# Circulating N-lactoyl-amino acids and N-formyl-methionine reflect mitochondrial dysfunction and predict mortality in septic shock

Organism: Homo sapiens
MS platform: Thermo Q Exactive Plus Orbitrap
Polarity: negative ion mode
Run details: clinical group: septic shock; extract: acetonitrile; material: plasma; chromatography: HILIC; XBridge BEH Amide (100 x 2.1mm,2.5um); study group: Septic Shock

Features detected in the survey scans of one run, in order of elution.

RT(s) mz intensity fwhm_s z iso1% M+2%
93 135.056 2.1e5 7 - - -
93 342.024 2.0e5 5 - - -
93 338.143 1.8e5 5 - - -
93 90.845 1.5e5 5 - - -
93 804.575 1.5e5 7 - - -
93 171.012 1.5e5 5 - - -
93 90.958 1.4e5 7 - - -
93 778.573 1.4e5 5 - - -
93 609.474 1.1e5 5 - - -
94 215.165 7.7e5 6 - - -
94 801.576 7.1e5 6 1 42 -
94 714.508 6.8e5 5 1 49 -
94 247.072 6.0e5 6 2 18 -
94 790.564 3.9e5 6 - - -
94 280.611 3.5e5 5 - - -
94 827.594 3.0e5 9 1 49 -
94 149.097 3.0e5 6 - - -
94 716.523 2.5e5 5 - - -
94 254.072 2.5e5 7 - - -
94 387.185 2.3e5 6 - - -
94 155.108 1.6e5 8 - - -
94 830.591 1.1e5 10 - - -
95 148.040 8.6e5 5 - - -
95 313.239 8.3e5 5 1 27 -
95 271.069 8.0e5 5 - - -
95 167.035 6.9e5 5 - - -
95 83.025 6.9e5 16 - - -
95 221.082 6.7e5 12 - - -
95 194.046 6.6e5 5 - - -
95 115.076 6.2e5 9 - - -
95 445.190 6.1e5 8 1 25 -
95 163.040 5.9e5 3 - - -
95 315.254 5.4e5 5 - - -
95 84.009 4.6e5 7 - - -
95 227.997 3.3e5 6 - - -
95 431.317 3.1e5 5 - - -
95 162.023 1.9e5 8 - - -
95 261.062 1.7e5 6 - - -
95 223.061 1.7e5 5 - - -
95 230.055 1.5e5 6 - - -
95 189.052 1.1e5 7 - - -
95 192.913 8.7e4 10 - - -
95 792.574 7.9e4 10 - - -
97 98.025 8.6e5 7 - - -
97 84.951 7.5e5 7 - - -
97 761.582 7.4e5 5 1 38 -
97 183.103 7.1e5 5 - - -
97 759.566 7.1e5 3 - - -
97 211.134 6.3e5 3 - - -
97 189.092 5.6e5 3 - - -
97 128.035 5.4e5 10 - - -
97 253.145 4.6e5 5 - - -
97 885.549 4.3e5 3 - - -
97 145.066 4.1e5 3 - - -
97 325.075 4.0e5 5 - - -
97 203.067 3.8e5 5 - - -
97 161.061 3.6e5 5 - - -
97 453.177 3.3e5 3 - - -
97 174.068 2.8e5 3 - - -
97 233.067 2.8e5 6 - - -
97 109.041 2.8e5 7 - - -
97 354.138 2.8e5 5 - - -
97 303.054 2.5e5 7 - - -
97 149.024 2.3e5 5 - - -
97 163.077 2.3e5 10 - - -
97 125.023 2.2e5 6 - - -
97 167.050 2.2e5 5 - - -
97 159.045 2.1e5 3 - - -
97 287.223 2.1e5 5 - - -
97 787.597 2.0e5 5 - - -
97 215.071 2.0e5 3 - - -
97 733.551 1.9e5 5 - - -
97 137.036 1.4e5 9 - - -
97 177.092 1.3e5 7 - - -
97 113.036 1.3e5 21 - - -
97 278.086 1.3e5 15 - - -
97 267.090 1.3e5 9 - - -
97 242.985 1.2e5 15 - - -
97 153.103 1.1e5 5 - - -
98 182.046 9.2e5 5 - - -
98 263.129 5.5e5 6 1 19 -
98 237.077 4.7e5 10 - - -
98 300.120 3.2e5 5 - - -
98 134.895 2.6e5 5 - - -
98 346.162 1.7e5 3 - - -
98 103.004 1.7e5 8 - - -
98 181.087 1.6e5 8 - - -
98 265.089 1.4e5 16 - - -
98 132.868 1.4e5 9 - - -
98 424.243 1.2e5 12 - - -
98 626.346 9.9e4 6 - - -
98 90.019 7.2e4 16 - - -
99 582.378 7.9e5 5 1 29 -
99 141.092 4.7e5 18 - - -
99 336.160 3.9e5 6 - - -
99 602.347 2.9e5 6 - - -
99 211.059 1.6e5 15 - - -
99 177.040 1.4e5 14 - - -
99 136.040 1.0e5 19 - - -
99 161.024 7.6e4 12 - - -
99 200.048 7.3e4 6 - - -
99 869.675 7.3e4 15 - - -
100 537.331 6.9e5 5 1 27 -
100 703.216 5.7e5 3 - - -
100 524.279 5.0e5 5 - - -
100 510.254 3.3e5 3 1 32 -
100 255.620 2.6e5 3 - - -
100 646.219 2.1e5 5 - - -
100 329.649 1.9e5 5 - - -
100 563.347 1.8e5 5 - - -
100 299.639 1.4e5 5 - - -
100 141.067 8.9e4 10 - - -
100 150.056 7.2e4 33 - - -
101 275.187 6.4e5 3 1 14 -
101 231.160 5.3e5 5 - - -
101 480.309 3.8e5 5 - - -
101 500.279 3.7e5 5 - - -
101 478.295 3.5e5 5 - - -
101 449.255 3.4e5 5 - - -
101 319.213 2.5e5 5 - - -
101 363.239 2.3e5 3 - - -
101 129.041 2.2e5 5 - - -
101 407.265 2.0e5 3 - - -
101 190.033 1.9e5 5 - - -
101 208.976 9.4e4 7 - - -
101 295.807 9.1e4 77 - - -
101 234.037 8.5e4 7 - - -
101 175.051 8.0e4 22 - - -
101 92.025 7.5e4 13 - - -
101 131.035 6.1e4 14 - - -
102 287.612 5.4e5 6 - - -
102 262.070 5.0e5 8 - - -
102 476.278 4.7e5 5 1 23 -
102 452.279 1.9e5 5 - - -
102 137.024 4.4e4 27 - - -
104 146.966 4.4e5 8 - - -
104 540.220 1.1e5 5 - - -
104 301.079 5.5e4 8 - - -
105 85.005 8.5e5 19 - - -
105 90.010 6.5e4 60 - - -
105 821.567 4.7e4 6 - - -
106 75.009 2.1e5 53 - - -
106 129.105 8.6e4 7 - - -
106 207.124 7.3e4 11 - - -
106 578.246 5.9e4 13 - - -
106 189.056 4.6e4 7 - - -
106 819.553 4.2e4 5 - - -
106 548.183 4.1e4 6 - - -
107 91.030 2.2e5 28 - - -
107 438.138 1.5e5 7 - - -
107 483.223 7.5e4 8 - - -
107 289.618 5.9e4 6 - - -
107 191.056 5.8e4 13 - - -
107 394.056 5.7e4 8 - - -
107 255.081 4.0e4 20 - - -
108 177.103 4.1e5 12 1 15 -
108 179.057 1.6e5 12 - - -
108 164.035 1.3e5 15 - - -
108 124.007 1.0e5 7 - - -
108 331.061 9.8e4 12 - - -
108 129.031 9.6e4 23 - - -
108 601.133 7.9e4 11 - - -
108 71.014 7.5e4 7 - - -
108 399.033 6.9e4 8 - - -
108 93.997 6.9e4 8 - - -
108 133.051 5.5e4 11 - - -
109 263.023 4.9e5 14 - - -
109 207.066 1.1e5 27 - - -
109 249.113 7.4e4 19 - - -
109 240.096 6.3e4 20 - - -
109 87.012 5.7e4 5 - - -
109 140.035 3.2e4 9 - - -
111 113.097 8.6e5 19 1 7 -
111 336.038 6.8e5 11 - - -
111 117.030 6.5e5 13 - - -
111 134.007 3.9e5 18 - - -
111 130.066 1.8e5 13 - - -
111 171.103 1.6e5 49 - - -
111 127.076 1.2e5 23 - - -
111 268.997 1.1e5 8 - - -
111 302.099 1.0e5 6 - - -
111 169.018 6.7e4 11 - - -
111 255.626 6.6e4 13 - - -
111 148.019 6.3e4 15 - - -
111 427.270 5.7e4 11 - - -
111 222.114 5.2e4 9 - - -
111 153.019 5.1e4 7 - - -
111 257.070 4.7e4 19 - - -
111 498.290 4.4e4 12 - - -
111 343.995 4.1e4 16 - - -
111 183.066 4.0e4 8 - - -
111 377.109 3.8e4 5 - - -
111 78.706 3.7e4 15 - - -
112 231.066 2.6e5 19 1 14 -
112 362.041 1.6e5 11 - - -
112 133.992 1.4e5 11 - - -
112 243.992 1.3e5 13 - - -
112 715.314 1.3e5 19 - - -
112 352.941 8.6e4 7 - - -
112 135.971 7.5e4 18 - - -
